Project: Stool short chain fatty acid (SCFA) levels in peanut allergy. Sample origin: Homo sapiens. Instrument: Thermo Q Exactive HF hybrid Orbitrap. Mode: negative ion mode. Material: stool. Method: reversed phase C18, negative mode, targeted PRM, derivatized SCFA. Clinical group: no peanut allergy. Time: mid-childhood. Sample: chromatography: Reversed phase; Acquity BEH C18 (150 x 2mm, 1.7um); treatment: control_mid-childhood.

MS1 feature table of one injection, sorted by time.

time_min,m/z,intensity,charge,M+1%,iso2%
5.10,288.1216,2.0e4,-,-,-
5.10,225.0549,1.9e4,-,-,-
5.10,212.9789,1.9e4,-,-,-
5.10,320.1114,1.8e4,-,-,-
5.10,295.1160,1.9e4,-,-,-
5.10,186.0247,1.7e4,-,-,-
5.11,329.1007,2.1e4,-,-,-
5.11,160.0701,1.6e4,-,-,-
5.11,250.0581,2.1e4,-,-,-
5.11,320.1002,2.1e4,-,-,-
5.11,289.9368,1.9e4,-,-,-
5.12,174.0512,2.5e4,-,-,-
5.12,231.0524,2.4e4,-,-,-
5.12,226.0579,2.2e4,-,-,-
5.12,204.0410,2.1e4,-,-,-
5.12,178.0808,2.0e4,-,-,-
5.12,208.9332,2.0e4,-,-,-
5.12,358.1273,2.0e4,-,-,-
5.12,206.0335,1.9e4,-,-,-
5.12,362.1222,1.7e4,-,-,-
5.12,288.9366,1.7e4,-,-,-
5.12,255.8221,2.0e4,-,-,-
5.12,246.8864,1.8e4,-,-,-
5.12,262.9119,1.8e4,-,-,-
5.12,212.9826,1.8e4,-,-,-
5.12,187.9412,1.6e4,-,-,-
5.14,254.0789,1.9e4,-,-,-
5.14,180.0883,1.8e4,-,-,-
5.15,243.0887,2.3e4,-,-,-
5.15,218.0336,2.1e4,-,-,-
5.15,195.0599,1.9e4,-,-,-
5.15,208.9335,1.9e4,-,-,-
5.15,233.9845,1.8e4,-,-,-
5.15,271.9212,1.8e4,-,-,-
5.15,158.0562,3.6e4,-,-,-
5.15,286.0948,3.5e4,-,-,-
5.15,186.0415,3.3e4,-,-,-
5.15,166.0726,3.3e4,-,-,-
5.15,304.1053,3.2e4,-,-,-
5.15,244.0948,2.4e4,-,-,-
5.15,188.0667,2.4e4,-,-,-
5.15,182.0928,1.9e4,-,-,-
5.15,323.1110,1.9e4,-,-,-
5.15,318.0957,1.7e4,-,-,-
5.16,283.1052,2.8e4,-,-,-
5.16,172.0719,2.7e4,-,-,-
5.16,271.1051,2.7e4,-,-,-
5.16,280.0688,2.3e4,-,-,-
5.16,296.0901,2.1e4,-,-,-
5.16,277.0943,1.8e4,-,-,-
5.16,312.0952,1.8e4,-,-,-
5.16,288.1217,1.8e4,-,-,-
5.17,208.9336,1.7e4,-,-,-
5.17,237.9302,1.8e4,-,-,-
5.17,160.0144,2.0e4,-,-,-
5.17,299.1263,2.0e4,-,-,-
5.17,163.0697,1.9e4,-,-,-
5.17,206.0931,1.9e4,-,-,-
5.17,342.1321,1.7e4,-,-,-
5.18,161.0557,2.5e4,-,-,-
5.18,261.0994,2.3e4,-,-,-
5.18,281.1004,2.0e4,-,-,-
5.18,280.0953,2.0e4,-,-,-
5.18,156.0487,1.8e4,-,-,-
5.19,284.1002,2.1e4,-,-,-
5.19,260.0901,1.8e4,-,-,-
5.19,314.1005,4.1e4,-,-,-
5.19,198.9968,3.1e4,-,-,-
5.19,288.0742,1.5e4,-,-,-
5.20,263.1038,3.6e4,-,-,-
5.20,249.1105,2.0e4,-,-,-
5.20,256.0688,2.0e4,-,-,-
5.20,216.0128,1.8e4,-,-,-
5.20,333.0956,1.8e4,-,-,-
5.20,257.8192,2.0e4,-,-,-
5.20,180.9574,1.6e4,-,-,-
5.20,347.1112,1.5e4,-,-,-
5.21,171.9571,2.4e4,-,-,-
5.21,238.0734,2.2e4,-,-,-
5.21,208.9340,2.2e4,-,-,-
5.21,333.1318,1.9e4,-,-,-
5.22,181.0360,2.2e4,-,-,-
5.22,188.0823,2.0e4,-,-,-
5.22,250.0580,1.9e4,-,-,-
5.22,182.9212,1.9e4,-,-,-
5.22,306.1209,1.8e4,-,-,-
5.22,218.9455,1.6e4,-,-,-
5.22,428.0925,2.8e4,-,-,-
5.22,320.1002,1.9e4,-,-,-
5.22,296.0901,1.8e4,-,-,-
5.23,215.0785,2.2e4,-,-,-
5.23,277.0943,1.9e4,-,-,-
5.23,310.1160,1.9e4,-,-,-
5.23,241.8919,1.6e4,-,-,-
5.23,228.9551,1.6e4,-,-,-
5.24,427.1474,3.9e4,-,-,-
5.24,239.0684,2.2e4,-,-,-
5.24,218.0336,1.9e4,-,-,-
5.25,284.1002,2.1e4,-,-,-
5.25,320.1113,1.9e4,-,-,-
5.25,231.0630,1.8e4,-,-,-
5.25,231.0524,1.7e4,-,-,-
5.25,254.0788,1.6e4,-,-,-
5.25,257.8192,2.2e4,-,-,-
5.25,187.9412,1.9e4,-,-,-
5.25,237.9301,1.9e4,-,-,-
5.25,191.9457,1.9e4,-,-,-
5.25,353.8961,1.9e4,-,-,-
5.26,257.9582,2.3e4,-,-,-
5.26,176.0934,1.9e4,-,-,-
5.27,161.0548,2.2e4,-,-,-
5.27,233.9845,2.0e4,-,-,-
5.27,314.1373,1.8e4,-,-,-
5.27,275.1264,1.7e4,-,-,-
5.27,280.0953,1.9e4,-,-,-
5.28,158.0562,3.5e4,-,-,-
5.28,288.9367,1.7e4,-,-,-
5.28,180.9574,1.6e4,-,-,-
5.28,156.9397,1.6e4,-,-,-
5.29,208.9328,1.9e4,-,-,-
5.29,346.1271,2.3e4,-,-,-
5.29,205.0839,2.1e4,-,-,-
5.29,318.0957,2.0e4,-,-,-
5.29,171.0767,1.9e4,-,-,-
5.29,163.0272,1.9e4,-,-,-
5.30,226.0468,1.9e4,-,-,-
5.30,183.0769,1.5e4,-,-,-
5.30,262.9118,1.9e4,-,-,-
5.30,191.9300,3.0e4,-,-,-
5.30,160.0144,1.6e4,-,-,-
5.31,302.1008,4.5e4,-,-,-
5.31,161.0558,2.8e4,-,-,-
5.31,326.1009,2.8e4,-,-,-
5.31,238.0733,2.7e4,-,-,-
5.31,172.0719,2.6e4,-,-,-
5.31,239.0683,2.6e4,-,-,-
5.31,228.0987,2.6e4,-,-,-
5.31,358.1273,2.5e4,-,-,-
5.31,320.1114,2.5e4,-,-,-
5.31,174.0512,2.5e4,-,-,-
5.31,254.1047,2.5e4,-,-,-
5.31,313.1168,2.5e4,-,-,-
5.31,325.1168,2.4e4,-,-,-
5.31,188.0823,2.4e4,-,-,-
5.31,206.0758,2.3e4,-,-,-
5.31,209.1040,2.3e4,-,-,-
5.31,309.0954,2.3e4,-,-,-
5.31,262.0711,2.3e4,-,-,-
5.31,218.0336,2.3e4,-,-,-
5.31,254.0787,2.3e4,-,-,-
5.31,272.1155,2.2e4,-,-,-
5.31,333.0955,2.2e4,-,-,-
5.31,249.1104,2.2e4,-,-,-
5.31,150.0299,2.2e4,-,-,-
5.31,151.0697,2.2e4,-,-,-
5.31,202.0831,2.2e4,-,-,-
5.31,206.0335,2.0e4,-,-,-
5.31,342.1321,2.0e4,-,-,-
5.31,212.9825,2.0e4,-,-,-
5.31,236.1151,2.0e4,-,-,-
5.31,299.1263,1.9e4,-,-,-
5.31,231.0630,1.9e4,-,-,-
5.31,275.1265,1.9e4,-,-,-
5.31,330.0959,1.8e4,-,-,-
5.31,347.1111,2.7e4,-,-,-
5.31,294.9534,2.0e4,-,-,-
5.32,160.0701,2.0e4,-,-,-
5.32,256.0687,1.5e4,-,-,-
5.32,365.8838,2.3e4,-,-,-
5.32,172.0719,2.0e4,-,-,-
5.33,310.1161,2.2e4,-,-,-
5.33,225.0549,2.1e4,-,-,-
5.33,296.0901,1.6e4,-,-,-
5.34,306.1209,2.1e4,-,-,-
5.34,259.0839,1.8e4,-,-,-
5.34,277.0943,1.8e4,-,-,-
5.34,264.0754,3.2e4,-,-,-
5.34,393.0370,2.8e4,-,-,-
5.34,326.0744,1.6e4,-,-,-
5.34,288.9366,1.5e4,-,-,-
5.35,361.0463,3.8e4,-,-,-
5.35,321.0373,2.7e4,-,-,-
5.35,399.0536,2.3e4,-,-,-
5.35,185.0674,2.2e4,-,-,-
5.35,408.0013,2.2e4,-,-,-
5.35,257.9582,1.9e4,-,-,-
5.35,301.0522,1.8e4,-,-,-
5.35,333.1319,1.9e4,-,-,-
5.36,306.0846,2.1e4,-,-,-
5.36,174.0513,2.0e4,-,-,-
5.36,187.0733,1.9e4,-,-,-
5.36,208.9312,1.6e4,-,-,-
5.37,261.0994,2.5e4,-,-,-
5.37,181.0514,2.0e4,-,-,-
5.37,197.0464,1.8e4,-,-,-
5.37,254.1047,1.7e4,-,-,-
5.37,281.1157,1.6e4,-,-,-
5.37,234.9115,1.5e4,-,-,-
5.37,178.0808,1.9e4,-,-,-
5.37,154.9273,1.8e4,-,-,-
